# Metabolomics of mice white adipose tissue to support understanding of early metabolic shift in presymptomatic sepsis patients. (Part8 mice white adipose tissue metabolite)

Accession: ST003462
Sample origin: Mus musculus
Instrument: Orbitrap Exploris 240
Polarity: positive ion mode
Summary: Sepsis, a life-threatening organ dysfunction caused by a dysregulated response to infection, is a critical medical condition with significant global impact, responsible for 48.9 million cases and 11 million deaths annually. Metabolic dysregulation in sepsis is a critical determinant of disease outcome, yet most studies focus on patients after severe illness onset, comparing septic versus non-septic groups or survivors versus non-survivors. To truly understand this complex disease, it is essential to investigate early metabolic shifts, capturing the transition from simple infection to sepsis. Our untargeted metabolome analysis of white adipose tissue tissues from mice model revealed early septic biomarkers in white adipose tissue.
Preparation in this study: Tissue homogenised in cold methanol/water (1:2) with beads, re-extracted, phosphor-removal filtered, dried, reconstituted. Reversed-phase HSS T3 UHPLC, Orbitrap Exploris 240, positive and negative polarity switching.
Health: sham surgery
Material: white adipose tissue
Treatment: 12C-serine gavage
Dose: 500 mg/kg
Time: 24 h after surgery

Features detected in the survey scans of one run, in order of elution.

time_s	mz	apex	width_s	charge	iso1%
429	229.143	5.4e5	4	-	-
429	301.162	3.3e5	3	-	-
429	277.141	3.2e5	3	-	-
429	269.136	3.2e5	4	-	-
429	128.107	2.4e5	5	-	-
429	380.191	1.5e5	3	-	-
429	157.086	1.5e5	6	-	-
429	249.110	1.4e5	3	-	-
429	111.080	1.2e5	33	-	-
429	246.170	1.1e5	8	-	-
429	845.964	8.3e4	6	-	-
429	332.860	7.9e4	5	-	-
429	444.807	7.5e4	31	-	-
429	329.005	7.4e4	11	-	-
429	123.092	7.0e4	31	-	-
429	241.141	4.6e5	4	-	-
429	186.149	2.4e5	5	-	-
429	304.175	1.8e5	34	-	-
429	164.984	1.8e5	27	-	-
429	97.065	1.6e5	31	-	-
429	90.091	8.8e4	32	-	-
429	267.925	8.7e4	23	-	-
429	177.090	8.5e4	7	-	-
429	282.883	8.0e4	19	-	-
429	149.961	7.1e4	27	-	-
429	136.112	7.1e4	4	-	-
430	107.085	5.1e5	6	-	-
430	137.096	2.7e5	5	-	-
430	149.023	2.7e5	3	-	-
430	168.138	2.7e5	5	-	-
430	299.149	2.0e5	3	-	-
430	163.039	1.4e5	3	-	-
430	208.131	1.3e5	3	-	-
431	599.380	6.1e5	3	2	54
431	321.131	5.6e5	3	-	-
431	169.122	4.0e5	6	-	-
431	191.104	3.3e5	4	-	-
431	163.075	2.7e5	5	-	-
431	113.096	1.5e5	13	-	-
431	135.080	1.2e5	4	-	-
431	298.877	8.6e4	27	-	-
432	197.117	1.3e5	25	-	-
432	283.152	8.0e4	9	-	-
432	255.232	7.8e4	5	-	-
432	621.393	4.8e5	3	2	71
432	228.149	3.5e5	3	-	-
432	99.080	1.5e5	9	-	-
432	118.979	1.1e5	33	-	-
432	290.160	8.6e4	3	-	-
433	643.406	4.1e5	3	2	64
433	434.275	2.9e5	3	-	-
433	320.170	1.8e5	3	-	-
433	175.133	1.5e5	4	-	-
433	141.102	1.2e5	34	-	-
433	85.065	1.1e5	33	-	-
433	308.900	1.1e5	33	-	-
433	205.086	8.1e4	17	-	-
433	255.122	8.1e4	6	-	-
434	233.115	3.9e5	3	-	-
434	117.091	3.4e5	6	-	-
434	665.419	3.4e5	3	-	-
434	207.159	3.0e5	6	-	-
434	145.101	2.6e5	3	-	-
434	264.873	1.8e5	34	-	-
434	139.112	1.2e5	18	-	-
434	233.175	9.9e4	5	-	-
434	152.107	9.0e4	3	-	-
434	182.118	7.2e4	4	-	-
434	313.310	6.4e4	4	-	-
434	101.060	4.4e5	5	-	-
434	687.433	3.0e5	3	-	-
434	180.102	1.2e5	11	-	-
434	121.101	1.1e5	29	-	-
434	295.152	9.1e4	5	-	-
434	163.112	8.6e4	6	-	-
434	255.158	7.9e4	12	-	-
435	121.050	5.2e5	3	-	-
435	181.122	1.9e5	15	-	-
435	235.154	1.9e5	4	-	-
435	131.107	1.7e5	4	-	-
435	257.137	1.2e5	6	-	-
435	205.988	9.9e4	25	-	-
435	173.961	1.4e5	21	-	-
435	239.126	1.1e5	21	-	-
436	336.165	5.2e5	3	-	-
436	731.460	1.9e5	3	-	-
436	136.022	1.2e5	33	-	-
436	278.888	1.0e5	32	-	-
437	179.961	5.8e5	3	-	-
437	181.071	4.9e5	3	-	-
437	163.061	4.9e5	3	-	-
437	93.070	4.8e5	3	-	-
437	183.102	4.6e5	14	-	-
437	142.123	3.0e5	2	-	-
437	193.122	3.0e5	4	-	-
437	183.138	2.2e5	3	-	-
437	203.128	6.2e5	3	-	-
437	171.102	5.3e5	3	-	-
437	202.144	4.7e5	3	-	-
437	123.117	4.1e5	11	-	-
438	753.425	3.1e5	4	-	-
438	211.133	2.4e5	67	-	-
439	195.138	4.4e5	6	-	-
439	753.276	2.6e5	5	-	-
439	195.099	6.1e5	3	-	-
439	83.085	6.0e5	3	-	-
439	154.123	3.2e5	3	-	-
440	173.117	4.6e5	6	-	-
440	791.926	2.0e5	7	-	-
441	816.685	2.7e5	5	-	-
442	87.044	2.4e5	6	-	-
443	186.149	5.8e5	5	-	-
443	191.143	4.0e5	4	-	-
443	228.150	2.3e5	3	-	-
443	341.244	5.3e5	3	-	-
443	85.065	4.5e5	3	-	-
443	240.157	3.0e5	3	-	-
443	133.086	2.2e5	6	-	-
443	825.898	2.2e5	8	-	-
444	119.085	6.1e5	3	-	-
444	334.178	5.6e5	3	-	-
444	165.127	5.6e5	3	-	-
444	113.096	4.9e5	3	-	-
445	828.425	2.9e5	5	-	-
445	243.207	5.6e5	3	-	-
445	187.133	3.6e5	3	-	-
446	136.022	2.0e5	7	-	-
447	141.091	1.5e5	9	-	-
447	219.138	3.7e5	4	-	-
449	219.047	4.9e5	3	-	-
449	331.209	2.3e5	3	-	-
449	155.143	4.0e5	3	-	-
449	249.112	2.4e5	3	-	-
449	193.123	1.6e5	6	-	-
449	226.141	1.5e5	10	-	-
450	798.518	1.7e5	4	-	-
451	167.107	4.6e5	19	-	-
451	240.207	3.2e5	3	-	-
452	293.196	4.8e5	4	-	-
452	215.128	1.8e5	5	-	-
452	137.096	1.6e5	5	-	-
453	88.021	4.1e5	3	-	-
453	241.142	2.5e5	5	-	-
453	87.044	1.5e5	3	-	-
453	185.154	2.2e5	3	-	-
454	230.175	3.2e5	5	-	-
454	249.112	3.1e5	3	-	-
455	392.234	5.5e5	3	-	-
455	141.000	5.4e5	3	-	-
455	151.112	4.7e5	4	-	-
455	315.134	4.5e5	3	-	-
455	209.116	2.5e5	11	-	-
455	83.086	4.6e5	4	-	-
455	640.390	4.1e5	3	-	-
456	684.417	4.8e5	3	-	-
456	728.442	4.5e5	3	-	-
456	329.159	4.4e5	3	-	-
456	179.143	3.0e5	8	-	-
456	215.164	2.4e5	13	-	-
457	196.170	1.8e5	18	-	-
457	417.265	4.8e5	3	-	-
457	217.143	3.9e5	3	-	-
457	225.110	3.3e5	3	-	-
457	125.096	1.5e5	16	-	-
458	238.179	3.7e5	6	-	-
458	253.142	1.6e5	8	-	-
458	157.122	1.5e5	3	-	-
459	193.120	2.1e5	7	-	-
459	571.357	5.4e5	3	2	53
459	593.369	3.5e5	3	-	-
459	167.091	1.9e5	19	-	-
459	133.086	1.3e5	4	-	-
460	209.115	3.3e5	3	-	-
460	245.115	2.9e5	3	-	-
460	137.096	2.8e5	11	-	-
460	271.190	2.6e5	7	-	-
460	311.183	2.3e5	6	-	-
460	232.191	2.1e5	4	-	-
460	229.143	2.0e5	3	-	-
461	337.116	5.2e5	3	-	-
461	187.133	4.6e5	4	-	-
461	201.149	3.5e5	9	-	-
461	256.191	2.8e5	5	-	-
461	240.196	2.2e5	4	-	-
461	174.128	1.6e5	19	-	-
461	102.128	1.3e5	4	-	-
461	261.110	3.4e5	3	-	-
461	153.127	2.6e5	5	-	-
461	389.251	2.0e5	3	-	-
461	536.406	2.0e5	4	-	-
461	231.159	1.7e5	5	-	-
461	226.952	1.5e5	16	-	-
462	253.180	1.8e5	7	-	-
462	278.888	1.3e5	7	-	-
463	239.128	4.7e5	4	-	-
463	236.907	3.1e5	93	-	-
463	353.266	2.0e5	7	-	-
463	436.254	1.9e5	3	-	-
463	381.297	1.9e5	7	-	-
463	117.091	1.7e5	12	-	-
463	185.154	1.5e5	6	-	-
463	200.164	5.4e5	3	-	-
463	281.173	2.6e5	5	-	-
463	239.164	2.0e5	15	-	-
464	267.195	4.2e5	4	-	-
464	273.110	3.8e5	3	-	-
464	258.206	3.5e5	5	-	-
464	235.169	3.2e5	6	-	-
465	192.138	5.0e5	3	-	-
465	199.180	4.7e5	4	-	-
465	149.060	2.0e5	7	-	-
466	236.136	5.3e5	9	-	-
466	97.101	3.9e5	3	-	-
466	210.185	3.8e5	3	-	-
466	246.222	3.8e5	5	-	-
466	151.148	3.5e5	5	-	-
466	129.091	3.3e5	3	-	-
466	133.101	3.0e5	4	-	-
466	115.075	2.8e5	6	-	-
466	85.065	2.7e5	12	-	-
466	97.065	1.7e5	34	-	-
466	99.080	1.7e5	9	-	-
466	139.112	1.7e5	32	-	-
466	141.091	1.6e5	30	-	-
466	310.201	3.2e5	4	-	-
466	111.080	2.9e5	7	-	-
466	119.086	2.4e5	7	-	-
466	121.101	2.2e5	28	-	-
466	165.091	2.1e5	14	-	-
466	450.825	1.9e5	69	-	-
467	255.159	5.5e5	4	-	-
467	127.112	4.3e5	3	-	-
467	658.287	3.0e5	3	-	-
468	617.356	3.5e5	4	-	-
468	123.080	2.5e5	33	-	-
468	221.154	2.3e5	19	-	-
468	217.143	3.7e5	3	-	-
468	255.195	2.8e5	5	-	-
468	271.190	2.0e5	4	-	-
468	226.951	1.5e5	59	-	-
469	175.112	5.8e5	4	-	-
469	191.164	5.8e5	3	-	-
469	259.130	5.0e5	3	-	-
469	304.894	4.1e5	89	-	-
469	111.092	3.0e5	125	-	-
469	102.128	1.4e5	59	-	-
470	237.079	6.2e5	3	-	-
470	215.164	4.4e5	6	-	-
470	798.492	2.0e5	3	-	-
470	183.078	1.8e5	51	-	-
470	212.165	1.7e5	11	-	-
470	229.143	1.6e5	11	-	-
470	240.196	5.4e5	4	-	-
470	241.141	5.2e5	5	-	-
470	183.138	3.3e5	7	-	-
470	191.143	1.3e5	13	-	-
471	308.170	5.7e5	4	-	-
471	201.149	4.2e5	3	-	-
472	81.070	5.2e5	4	-	-
472	442.337	4.7e5	5	-	-
472	237.147	4.5e5	7	-	-
472	102.091	3.5e5	5	-	-
472	137.132	3.4e5	5	-	-
472	100.076	2.8e5	13	-	-
472	185.154	2.6e5	5	-	-
472	99.044	1.7e5	16	-	-
472	172.152	1.4e5	57	-	-
472	382.837	2.5e5	85	-	-
472	211.144	1.9e5	3	-	-
473	348.990	5.9e5	3	-	-
473	98.984	5.8e5	3	-	-
473	350.987	5.6e5	3	-	-
473	268.238	2.8e5	3	-	-
473	281.174	2.2e5	7	-	-
473	116.107	1.9e5	66	-	-
473	115.075	1.4e5	24	-	-
473	130.086	1.3e5	58	-	-
474	254.994	5.7e5	3	-	-
474	392.228	5.4e5	3	-	-
474	176.989	5.0e5	3	-	-
474	244.206	3.9e5	3	-	-
474	100.112	1.3e5	57	-	-
474	163.148	1.2e5	8	-	-
474	226.123	3.0e5	3	-	-
474	207.174	2.0e5	11	-	-
474	177.993	1.3e5	55	-	-
474	197.117	9.5e4	5	-	-
475	415.211	2.4e5	3	-	-
475	179.143	1.8e5	17	-	-
475	245.100	1.8e5	82	-	-
475	83.060	1.5e5	58	-	-
476	266.139	5.2e5	3	-	-
476	308.186	4.2e5	3	-	-
476	210.185	2.5e5	3	-	-
476	248.128	1.4e5	3	-	-
476	543.260	1.4e5	3	-	-
476	169.086	1.7e5	60	-	-
476	181.159	1.5e5	11	-	-
476	231.138	1.4e5	3	-	-
477	242.211	4.2e5	4	-	-
477	264.194	2.2e5	3	-	-
477	286.201	1.4e5	8	-	-
477	444.807	1.2e5	50	-	-
478	263.164	3.0e5	7	-	-
478	396.274	3.5e5	3	-	-
478	163.075	2.0e5	4	-	-
478	183.174	1.8e5	22	-	-
478	317.172	1.6e5	5	-	-
478	283.190	1.5e5	4	-	-
479	309.204	5.3e5	5	-	-
479	135.080	5.2e5	3	-	-
479	97.101	5.0e5	4	-	-
479	179.107	3.5e5	3	-	-
479	277.179	3.5e5	5	-	-
479	187.148	3.4e5	4	-	-
479	311.185	2.1e5	3	-	-
479	378.813	1.3e5	55	-	-
479	125.096	1.2e5	50	-	-
479	280.162	9.0e4	5	-	-
480	427.317	3.6e5	3	-	-
480	205.159	3.0e5	5	-	-
480	314.850	3.0e5	112	-	-
480	240.196	2.3e5	3	-	-
480	449.299	2.0e5	3	-	-
480	173.078	1.5e5	59	-	-
480	71.086	1.3e5	51	-	-
480	161.132	1.3e5	8	-	-
480	245.151	1.2e5	3	-	-
480	761.585	1.0e5	3	-	-
480	213.185	2.2e5	17	-	-
481	213.149	3.1e5	7	-	-
481	281.211	1.6e5	6	-	-
481	227.127	1.5e5	59	-	-
481	115.039	1.3e5	12	-	-
481	299.222	1.2e5	4	-	-
481	128.071	1.0e5	8	-	-
481	247.227	1.0e5	8	-	-
481	187.133	1.0e5	4	-	-
481	134.959	8.6e4	7	-	-
482	295.190	5.0e5	3	-	-
482	318.281	4.1e5	3	1	31
482	285.206	2.8e5	5	-	-
482	307.188	2.8e5	4	-	-
482	279.232	2.3e5	5	-	-
482	339.214	2.2e5	4	-	-
482	241.143	2.0e5	3	-	-
482	263.125	1.6e5	3	-	-
482	332.860	1.1e5	30	-	-
482	127.075	9.5e4	9	-	-
482	446.238	3.5e5	3	-	-
482	297.242	3.0e5	3	-	-
482	355.246	2.9e5	3	-	-
482	500.379	2.5e5	5	-	-
482	299.062	2.3e5	7	-	-
482	174.128	1.5e5	60	-	-
482	521.992	1.0e5	8	-	-
482	600.698	9.5e4	4	-	-
482	654.259	9.3e4	21	-	-
483	369.384	2.8e5	18	-	-
483	287.233	1.7e5	3	-	-
483	146.081	9.6e4	5	-	-
484	376.297	5.0e5	20	-	-
484	359.316	4.1e5	15	-	-
484	384.274	3.8e5	5	-	-
484	137.132	1.4e5	13	-	-
484	223.169	3.4e5	25	-	-
484	210.185	2.8e5	3	-	-
484	258.206	1.3e5	5	-	-
484	116.071	1.2e5	29	-	-
484	476.306	9.8e4	18	-	-
484	372.892	9.1e4	17	-	-
485	437.194	5.4e5	3	-	-
485	460.270	4.7e5	3	-	-
485	173.154	4.0e5	5	-	-
485	184.170	3.9e5	3	-	-
485	319.175	3.6e5	3	-	-
485	281.138	3.4e5	3	-	-
485	115.112	2.7e5	4	-	-
485	251.173	2.4e5	3	-	-
485	548.322	2.1e5	3	-	-
485	217.106	1.7e5	51	-	-
485	117.091	1.6e5	30	-	-
485	203.081	1.3e5	12	-	-
485	341.157	1.2e5	3	-	-
485	325.200	1.1e5	8	-	-
485	128.107	9.4e4	13	-	-
485	233.175	7.9e4	3	-	-
486	236.165	4.2e5	4	-	-
486	271.188	2.8e5	5	-	-
486	127.112	1.3e5	25	-	-
486	330.264	1.2e5	3	-	-
486	177.164	1.1e5	10	-	-
486	254.211	4.7e5	3	-	-
486	620.363	3.4e5	3	-	-
486	272.222	3.0e5	3	-	-
487	225.091	2.5e5	3	-	-
487	258.279	2.3e5	3	-	-
487	221.154	1.2e5	9	-	-
487	214.253	5.2e5	3	-	-
487	283.188	2.7e5	5	-	-
